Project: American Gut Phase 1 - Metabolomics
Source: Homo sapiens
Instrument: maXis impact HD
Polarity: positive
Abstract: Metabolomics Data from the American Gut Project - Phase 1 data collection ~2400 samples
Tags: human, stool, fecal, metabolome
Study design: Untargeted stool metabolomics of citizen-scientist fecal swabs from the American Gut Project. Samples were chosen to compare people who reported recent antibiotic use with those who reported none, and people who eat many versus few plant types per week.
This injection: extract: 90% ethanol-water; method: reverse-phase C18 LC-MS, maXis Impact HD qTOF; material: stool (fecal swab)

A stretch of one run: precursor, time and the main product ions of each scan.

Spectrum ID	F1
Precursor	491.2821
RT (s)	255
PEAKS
124.0808  6
145.1002  6
157.1062  9
235.1369  11
236.1342  6
238.0755  6
356.1823  6
380.4369  6
443.2675  6
491.2863  100

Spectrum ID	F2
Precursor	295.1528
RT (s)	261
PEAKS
95.0889  9
107.0476  10
147.0819  7
175.1041  9
183.1881  5
212.8210  6
230.8427  5
235.1319  28
277.2196  6
295.1549  100

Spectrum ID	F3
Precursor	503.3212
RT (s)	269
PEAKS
96.0451  8
121.0992  10
201.1282  11
201.1721  9
213.7825  9
256.8793  9
320.8560  7
321.1640  7
483.2945  9
503.3237  100

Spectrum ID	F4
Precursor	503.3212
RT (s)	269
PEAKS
157.1032  12
201.1257  8
234.8523  8
374.0231  9
379.1369  9
433.1470  9
450.1214  8
465.0732  7
500.2489  7
503.3201  100

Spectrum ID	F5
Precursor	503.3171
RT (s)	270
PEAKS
156.0962  11
176.0038  9
221.1340  10
286.8284  12
307.1930  9
440.0161  9
442.2131  12
451.1895  11
500.9618  11
503.3206  100

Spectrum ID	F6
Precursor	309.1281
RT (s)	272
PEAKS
83.0488  9
167.0324  10
171.1157  7
187.1318  11
249.1057  6
253.0616  11
281.1064  14
293.0678  7
307.1482  6
309.1304  100

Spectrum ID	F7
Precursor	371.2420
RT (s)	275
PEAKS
109.0682  10
152.9151  10
173.1290  8
177.1259  10
240.9426  10
325.1603  10
326.3814  8
328.7053  11
339.0014  10
371.2409  100

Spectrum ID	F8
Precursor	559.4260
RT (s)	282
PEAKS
87.0426  48
117.0577  49
117.0927  100
175.1322  76
233.1627  59
291.2173  72
291.9642  56
503.1780  55
541.4034  97
542.3860  62

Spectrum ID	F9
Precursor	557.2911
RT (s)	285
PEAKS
185.1343  7
225.1789  7
232.2705  9
235.0507  7
238.0860  8
254.1481  7
262.9115  10
349.1479  7
531.8034  8
557.2959  100

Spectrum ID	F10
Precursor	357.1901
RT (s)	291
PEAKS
95.0863  7
163.1103  7
169.1573  7
179.1396  6
204.9337  8
281.1777  5
297.1604  6
321.2174  6
355.2431  13
357.1883  100

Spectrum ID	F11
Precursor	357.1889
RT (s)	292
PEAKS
77.0388  10
159.0124  7
171.0467  7
244.2003  10
255.7108  10
257.1197  9
298.9696  7
308.8879  9
355.2375  10
357.1886  100

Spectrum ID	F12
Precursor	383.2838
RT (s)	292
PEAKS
83.0505  2
89.0589  4
133.0874  3
171.0281  2
171.1382  100
172.1429  6
325.2005  2
365.2546  16
366.2544  3
381.1797  3

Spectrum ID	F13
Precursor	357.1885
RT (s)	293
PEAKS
123.0126  6
145.1033  6
196.0769  7
203.0749  6
225.0673  9
306.1979  7
309.2376  11
355.1293  7
355.2494  24
357.1901  100

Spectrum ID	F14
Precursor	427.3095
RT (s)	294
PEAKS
89.0592  5
133.0856  2
171.1390  100
172.1434  13
303.2148  2
409.2790  13
410.2885  3

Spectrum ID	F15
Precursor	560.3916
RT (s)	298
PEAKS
89.0607  3
133.0854  6
171.1383  100
172.1415  10
177.1120  3
541.3585  20
542.3580  6
558.3829  34
560.3906  3

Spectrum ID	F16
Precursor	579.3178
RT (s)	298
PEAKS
119.0896  9
135.1153  10
143.0336  9
166.0907  10
259.0969  9
261.1498  13
399.2214  9
570.6334  9
577.3198  66
579.3170  100

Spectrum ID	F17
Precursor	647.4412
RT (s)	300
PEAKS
89.0606  7
133.0847  9
171.1388  100
172.1413  11
343.1452  2
507.2797  3
629.4113  14
630.4164  5
647.4450  23

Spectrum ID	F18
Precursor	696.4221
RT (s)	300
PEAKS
89.0604  3
173.1382  2
356.1273  2
373.1365  2
551.2971  3
672.9792  2
675.2848  1
696.4235  100

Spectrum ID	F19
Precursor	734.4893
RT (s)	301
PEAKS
87.0419  5
89.0591  8
133.0847  5
171.1388  100
172.1429  18
177.1149  5
303.2120  4
717.4642  5
718.4680  4
734.4854  74

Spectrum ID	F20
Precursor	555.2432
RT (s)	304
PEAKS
131.0889  15
171.1413  5
173.1309  22
174.1366  5
435.2042  13
493.2419  10
495.2150  23
495.2617  7
553.2618  25
555.2443  100

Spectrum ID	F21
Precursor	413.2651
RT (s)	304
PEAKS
99.0431  7
119.0873  6
171.1420  9
175.1339  6
188.0960  7
197.0291  7
262.2705  8
353.1893  9
411.2000  16
413.2698  100

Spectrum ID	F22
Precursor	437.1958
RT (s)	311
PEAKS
99.0839  6
179.1560  7
240.9868  8
261.0946  6
263.1830  9
311.1302  6
373.1318  8
388.6620  12
416.1917  6
437.1962  100

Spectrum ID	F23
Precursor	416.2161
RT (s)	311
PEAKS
79.0523  4
107.0843  8
119.0853  100
120.0894  15
135.0786  30
147.0665  13
154.9437  5
240.9892  6
391.1449  8
416.2118  8

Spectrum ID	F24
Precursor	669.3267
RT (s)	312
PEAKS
343.1309  7
357.1482  100
358.1518  22
359.1332  8
374.1443  7
543.3401  7
549.0953  6
571.3098  10
582.1597  7
667.2809  8

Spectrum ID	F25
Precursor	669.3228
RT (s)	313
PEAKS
242.1287  6
343.1347  16
357.1462  100
358.1535  20
359.1670  7
376.0506  6
377.1524  6
411.2036  12
571.3562  6
667.3470  6

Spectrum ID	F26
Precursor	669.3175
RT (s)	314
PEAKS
233.1684  5
252.0921  6
309.0691  6
335.3092  5
357.1478  100
358.1483  10
359.1403  10
360.1595  6
541.0498  7
664.3922  6

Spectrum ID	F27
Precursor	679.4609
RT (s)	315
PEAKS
150.1053  5
185.1325  9
235.1463  4
335.1644  18
343.1346  5
357.1426  6
369.1506  6
415.1806  5
677.7303  5
679.4670  100

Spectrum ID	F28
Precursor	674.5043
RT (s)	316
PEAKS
233.1635  47
258.1883  29
357.1458  97
358.1323  42
359.1192  55
359.1708  31
367.2485  40
481.2953  31
594.3647  30
674.5101  100

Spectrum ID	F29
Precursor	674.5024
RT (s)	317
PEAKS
117.0927  66
145.1001  91
199.1514  80
257.1326  73
357.1436  89
359.1511  91
384.9972  82
613.2854  64
651.6414  64
674.4973  100

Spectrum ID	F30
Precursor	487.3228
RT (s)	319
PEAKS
119.0887  16
175.1518  10
240.9804  10
293.2127  11
315.1103  12
351.1295  11
401.1674  12
427.1427  10
461.1894  12
487.3228  100

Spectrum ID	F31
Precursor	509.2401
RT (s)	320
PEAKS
102.0693  10
133.1021  17
369.2302  13
381.1707  8
390.1921  11
391.2397  8
392.2274  8
506.2916  8
507.4272  9
509.2404  100

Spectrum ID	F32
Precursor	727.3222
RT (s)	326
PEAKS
225.1734  11
285.1883  11
333.1913  8
591.8160  9
665.3329  10
667.2891  15
668.2949  12
693.7349  9
725.3350  29
727.3135  100

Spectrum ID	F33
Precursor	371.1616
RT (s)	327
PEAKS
105.0688  9
115.0530  12
133.0858  10
147.0472  11
172.8721  11
246.0966  11
328.2070  10
334.0072  8
369.1763  9
371.1623  100

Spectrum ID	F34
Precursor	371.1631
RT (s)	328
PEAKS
95.0858  9
139.0737  7
181.1217  8
197.1372  9
328.2025  15
347.2089  8
352.2009  10
369.1780  9
369.2947  9
371.1648  100

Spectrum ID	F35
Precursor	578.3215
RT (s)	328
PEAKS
145.1021  100
173.1323  68
259.2040  53
321.2110  64
341.2061  84
401.2276  89
499.2927  57
500.2891  57
501.2646  97
521.2736  97

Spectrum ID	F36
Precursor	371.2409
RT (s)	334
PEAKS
136.1276  1
310.8092  1
312.1532  1
328.2079  1
329.2021  1
346.2172  1
352.2537  1
369.1736  1
371.2408  100

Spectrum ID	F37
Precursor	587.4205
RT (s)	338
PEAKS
89.0601  6
133.0873  5
199.1700  100
200.1724  16
331.2476  2
569.3942  10
570.3965  2
584.2796  3
587.4197  7

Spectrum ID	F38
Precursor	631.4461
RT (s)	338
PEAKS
89.0604  5
133.0861  6
177.1141  3
199.1705  100
200.1707  7
613.4210  9
614.4202  5
615.4119  2
631.4417  19

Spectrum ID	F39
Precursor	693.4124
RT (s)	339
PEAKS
97.0639  9
137.0989  8
265.1694  6
349.1834  12
371.1624  37
390.1781  5
569.3521  9
635.4055  7
691.4694  7
693.4057  100

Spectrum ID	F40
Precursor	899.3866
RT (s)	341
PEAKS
133.0887  17
473.3101  13
537.2855  10
779.3355  18
780.3442  12
839.3517  12
839.4016  16
896.3889  9
897.4221  24
899.3798  100

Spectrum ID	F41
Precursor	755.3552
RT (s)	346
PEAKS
253.1949  14
453.2622  12
515.2600  13
573.3038  12
693.3533  17
695.3235  18
696.3377  11
752.4024  17
753.3649  44
755.3492  100

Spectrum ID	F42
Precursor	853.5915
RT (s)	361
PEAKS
146.1077  5
160.9946  5
293.1989  6
732.8287  6
740.0214  6
775.3199  7
794.3842  8
796.4248  5
851.3959  11
853.5909  100

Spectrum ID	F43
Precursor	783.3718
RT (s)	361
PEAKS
133.0832  14
661.3716  27
663.3337  19
721.3714  28
723.3546  24
779.3823  15
780.4047  18
780.5209  16
781.3961  77
783.3770  100

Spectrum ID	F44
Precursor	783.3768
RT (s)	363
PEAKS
543.3335  15
603.3165  24
661.3396  13
663.3309  19
722.3711  19
723.3751  16
779.4396  14
780.3867  21
781.3975  83
783.3818  100

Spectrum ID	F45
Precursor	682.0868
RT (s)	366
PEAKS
89.0601  33
133.0832  34
144.0774  26
177.1129  100
188.1022  26
355.2375  33
385.1817  43
451.2309  35
680.4267  39
682.0808  45

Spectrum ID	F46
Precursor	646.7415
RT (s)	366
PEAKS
87.0464  24
89.0615  100
117.0892  24
133.0868  73
165.0900  33
168.1106  23
177.1124  35
209.1214  28
221.1371  24
643.4062  22

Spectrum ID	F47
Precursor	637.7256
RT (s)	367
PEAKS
89.0588  100
131.0686  45
133.0857  83
165.0946  34
177.1125  80
210.1182  36
221.1361  50
254.1392  36
291.2294  47
637.7225  99

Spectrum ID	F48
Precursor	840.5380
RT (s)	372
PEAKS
227.2007  3
228.2046  2
639.3618  3
640.3613  1
836.5750  2
837.5047  8
837.6051  1
838.0036  6
838.5173  3
840.5376  100

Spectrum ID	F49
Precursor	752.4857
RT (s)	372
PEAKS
227.2012  2
551.3071  3
749.4514  8
749.9499  8
750.4507  4
750.9619  1
752.4850  100

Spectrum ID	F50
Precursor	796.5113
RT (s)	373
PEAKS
133.0850  2
227.1985  3
228.2044  2
595.3262  3
596.3358  1
793.4734  7
793.9848  4
794.4830  3
794.9848  1
796.5117  100

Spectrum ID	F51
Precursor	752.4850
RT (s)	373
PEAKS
133.0850  2
227.2012  2
551.3060  3
749.4463  4
749.9532  4
750.4553  3
752.4853  100

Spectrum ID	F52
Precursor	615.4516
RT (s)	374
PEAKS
89.0603  4
133.0859  5
177.1118  3
227.2011  100
228.2045  14
597.4228  17
598.4258  6
615.4515  18

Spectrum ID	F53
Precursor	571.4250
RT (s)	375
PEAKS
89.0600  4
133.0862  5
177.1133  3
227.2008  100
228.2045  15
553.3947  19
554.3990  6
571.4243  12

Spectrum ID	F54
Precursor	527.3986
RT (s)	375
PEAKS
89.0603  2
133.0861  3
227.2013  100
228.2039  14
509.3680  15
510.3701  4
527.3979  4

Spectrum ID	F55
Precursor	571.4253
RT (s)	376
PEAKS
89.0601  5
133.0856  4
227.2012  100
228.2048  14
553.3945  13
554.3982  5
571.4252  9

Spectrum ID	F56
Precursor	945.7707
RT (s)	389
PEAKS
323.2600  3
339.2245  4
340.2221  2
345.2383  100
346.2414  19
347.2412  3
643.4838  2
645.5055  19
646.5141  8
943.5802  2

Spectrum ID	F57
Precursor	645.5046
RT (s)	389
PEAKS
125.1333  7
190.1131  6
345.2351  100
346.2383  31
346.2752  17
347.2517  8
362.2464  15
581.7347  7
643.3731  9
643.4099  12

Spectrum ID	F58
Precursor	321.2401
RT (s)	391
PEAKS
89.0599  5
229.0534  4
273.1506  6
297.1265  4
319.2310  7
321.2393  100

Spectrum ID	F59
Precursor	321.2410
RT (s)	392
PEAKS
107.0684  7
115.0714  6
157.1269  7
207.9667  6
215.0819  6
283.0164  6
285.1713  6
319.1678  7
319.2269  6
321.2430  100

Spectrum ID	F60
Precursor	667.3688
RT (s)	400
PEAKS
285.2538  7
427.2885  7
487.3019  11
547.3217  16
548.3317  11
607.3510  14
608.3494  11
665.3842  19
665.4315  8
667.3713  100

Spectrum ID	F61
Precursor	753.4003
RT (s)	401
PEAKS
453.3015  13
513.3196  9
631.3800  8
693.3856  19
694.3841  12
749.4675  20
750.4589  17
751.4297  29
751.4858  9
753.4053  100

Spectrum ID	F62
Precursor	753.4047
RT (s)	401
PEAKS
177.1120  8
513.3205  9
693.3898  11
694.3944  9
749.4672  11
750.4596  12
751.4255  25
751.4920  8
751.5252  9
753.4047  100

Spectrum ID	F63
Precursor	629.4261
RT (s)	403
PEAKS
86.0976  5
166.0903  5
224.1288  7
252.1880  6
262.2210  5
321.2388  8
499.2772  5
570.3934  5
625.3339  5
629.4270  100

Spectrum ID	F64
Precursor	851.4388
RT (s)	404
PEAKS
121.1032  10
551.3408  13
672.3723  13
731.3883  18
732.3934  11
791.4274  17
847.4902  10
849.4835  11
849.5437  20
851.4446  100

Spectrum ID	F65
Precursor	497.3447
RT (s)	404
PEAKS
107.0854  4
151.1486  4
177.1653  4
255.2338  12
319.2687  5
375.2515  8
435.2727  16
494.5685  4
495.2930  100
497.3447  41

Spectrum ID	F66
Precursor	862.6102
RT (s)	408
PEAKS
89.0616  4
133.0855  12
177.1117  4
211.2052  2
255.2325  100
256.2375  22
639.3511  3
807.4122  2
845.5704  3
862.6142  32

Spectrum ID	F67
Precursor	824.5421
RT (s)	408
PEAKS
133.0851  1
255.2295  2
595.3320  3
820.5852  1
824.5438  100

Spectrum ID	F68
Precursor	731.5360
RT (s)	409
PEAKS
89.0596  4
133.0859  6
177.1121  3
255.2325  100
256.2359  17
507.2789  4
713.5061  8
714.5129  2
731.5357  15

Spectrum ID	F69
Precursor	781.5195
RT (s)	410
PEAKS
779.5123  100
781.5192  11

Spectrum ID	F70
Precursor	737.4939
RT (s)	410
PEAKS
735.4874  100
737.4925  11

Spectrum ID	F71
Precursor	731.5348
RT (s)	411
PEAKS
89.0592  5
133.0856  7
255.2326  100
256.2363  17
257.2404  3
713.5045  5
731.5336  16

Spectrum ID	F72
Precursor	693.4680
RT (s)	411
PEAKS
691.4610  100
693.4674  10

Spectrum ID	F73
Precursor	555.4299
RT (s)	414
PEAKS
89.0603  3
255.2322  100
256.2353  16
257.2401  3
537.4000  13
538.4026  4
553.3356  2
555.4299  5

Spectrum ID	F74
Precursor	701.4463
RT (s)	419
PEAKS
199.1359  4
215.1270  5
235.8203  3
282.1536  4
329.2130  4
385.9349  3
547.3158  5
690.3608  4
699.4156  4
701.4495  100

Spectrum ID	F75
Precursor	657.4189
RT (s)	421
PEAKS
116.0717  7
199.1343  12
282.1795  5
327.2208  6
503.2415  5
503.2814  12
534.3757  5
601.3932  7
654.4056  7
657.4172  100

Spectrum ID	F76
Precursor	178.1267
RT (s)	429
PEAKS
91.0550  7
109.0774  9
119.0500  16
178.1228  100

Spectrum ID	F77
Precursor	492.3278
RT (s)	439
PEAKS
89.0612  23
95.0836  13
104.1087  11
133.0823  17
177.1134  14
231.1740  11
283.2661  100
284.2729  20
357.2786  12
489.3339  35

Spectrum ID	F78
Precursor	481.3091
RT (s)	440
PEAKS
89.0618  15
123.1162  5
133.0880  16
146.0909  5
177.1156  7
265.1653  4
283.2635  59
284.2687  19
470.3159  4
481.3077  100

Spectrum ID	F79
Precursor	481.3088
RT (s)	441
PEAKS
89.0616  3
133.0885  4
221.1378  3
239.2414  3
283.2638  35
284.2682  7
352.2001  2
479.2610  2
479.3323  2
481.3067  100

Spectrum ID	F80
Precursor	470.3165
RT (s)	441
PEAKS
95.0843  17
239.2327  16
283.2680  100
284.2701  18
351.2022  25
439.8383  14
443.2470  17
467.5421  46
468.5387  15
470.3130  21

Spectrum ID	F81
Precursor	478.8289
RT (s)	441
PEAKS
89.0594  19
95.0866  14
98.9897  11
199.1256  12
252.0516  14
256.2603  11
283.2617  100
329.2316  15
365.1859  14
476.3368  12

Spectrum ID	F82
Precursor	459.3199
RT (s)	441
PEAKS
89.0591  34
95.0873  9
133.0892  11
155.0986  8
177.1086  8
225.0443  8
283.0170  8
283.2640  100
284.2722  8
457.3474  15

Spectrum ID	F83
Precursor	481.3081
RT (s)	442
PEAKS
133.0858  7
283.2631  32
284.2691  3
313.2869  2
351.2015  3
373.2567  2
470.3121  2
479.3086  4
479.3367  3
481.3071  100

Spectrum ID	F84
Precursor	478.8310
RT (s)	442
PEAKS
89.0613  19
98.9839  15
174.1132  9
239.2323  11
267.1728  27
268.1768  12
283.2619  100
314.2114  10
417.2311  9
475.7858  11

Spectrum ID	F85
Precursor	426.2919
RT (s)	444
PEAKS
81.0699  73
90.0620  62
95.0865  62
127.1497  100
133.0828  62
158.1081  90
182.1185  67
195.1077  58
284.2354  58
316.1255  73

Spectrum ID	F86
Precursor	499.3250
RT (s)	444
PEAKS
115.0752  9
261.2578  9
283.2637  14
441.3286  13
442.2990  8
452.3489  11
461.3247  8
497.2837  12
497.3480  11
499.3281  100

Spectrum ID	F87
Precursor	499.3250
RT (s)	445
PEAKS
81.0618  6
111.0028  6
133.0850  13
135.1140  8
147.1210  14
315.2735  7
376.3059  6
497.3124  6
497.3395  7
499.3263  100

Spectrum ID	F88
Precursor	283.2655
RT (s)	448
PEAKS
83.0850  6
141.0919  8
179.1284  5
207.0988  5
242.2513  7
243.2587  7
246.2365  5
247.1792  9
265.2551  7
283.2620  100

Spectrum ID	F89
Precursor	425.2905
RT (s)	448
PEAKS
117.0908  4
177.1237  3
204.0641  6
269.2485  4
287.1998  5
318.9595  4
345.2768  3
392.7589  5
409.3545  5
425.2913  100

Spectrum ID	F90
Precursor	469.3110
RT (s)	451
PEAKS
89.0601  2
98.9788  2
153.0964  2
187.0557  2
279.1909  2
283.2599  4
288.1818  2
466.5334  19
467.5361  16
469.3143  100

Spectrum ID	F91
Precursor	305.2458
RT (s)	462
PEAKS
80.0490  6
305.2466  100

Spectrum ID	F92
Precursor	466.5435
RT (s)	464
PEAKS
126.0192  64
175.1526  60
227.0009  43
323.1290  57
339.1678  57
345.2885  59
346.2788  53
378.0466  59
405.3016  100
464.4764  45

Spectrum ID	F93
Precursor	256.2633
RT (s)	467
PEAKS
97.1021  9
113.1314  5
148.9996  9
168.1722  7
173.1269  9
181.1227  7
256.2655  100

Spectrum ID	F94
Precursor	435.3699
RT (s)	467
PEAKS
98.9844  100
116.9915  6
123.1137  5
169.0733  4
179.0070  4
197.0078  4
206.1705  5
267.1759  15
283.2610  3
336.7211  4

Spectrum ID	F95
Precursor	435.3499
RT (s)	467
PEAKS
98.9849  100
115.0752  5
139.1140  5
152.0125  4
179.0047  4
191.0692  4
213.0099  4
214.9908  4
390.3326  4
391.2063  4

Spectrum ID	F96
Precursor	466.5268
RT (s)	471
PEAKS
89.0597  100
114.0630  35
119.0838  38
149.1305  39
187.0259  39
224.0674  39
242.2831  82
341.2864  39
405.2961  86
464.3498  42

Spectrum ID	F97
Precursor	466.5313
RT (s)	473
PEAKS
89.0649  3
109.8667  3
227.2029  4
297.2679  3
349.3173  4
350.6584  3
405.3035  5
421.3665  5
426.2472  4
466.5342  100

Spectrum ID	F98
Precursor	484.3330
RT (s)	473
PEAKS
122.0530  9
133.0871  11
166.0892  18
173.1535  19
209.1123  9
311.2949  100
312.3024  23
359.2263  9
481.3523  9
484.3319  11

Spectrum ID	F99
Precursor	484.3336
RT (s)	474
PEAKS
87.0118  10
99.0817  11
133.0912  13
138.1394  12
267.2769  14
267.8049  11
311.2941  100
312.3000  18
481.3584  15
481.4722  9

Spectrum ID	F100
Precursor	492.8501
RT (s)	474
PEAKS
89.0612  20
117.0834  10
133.0478  10
133.0872  41
143.1137  11
177.1127  22
270.3182  14
307.1749  10
311.2971  100
397.2434  12
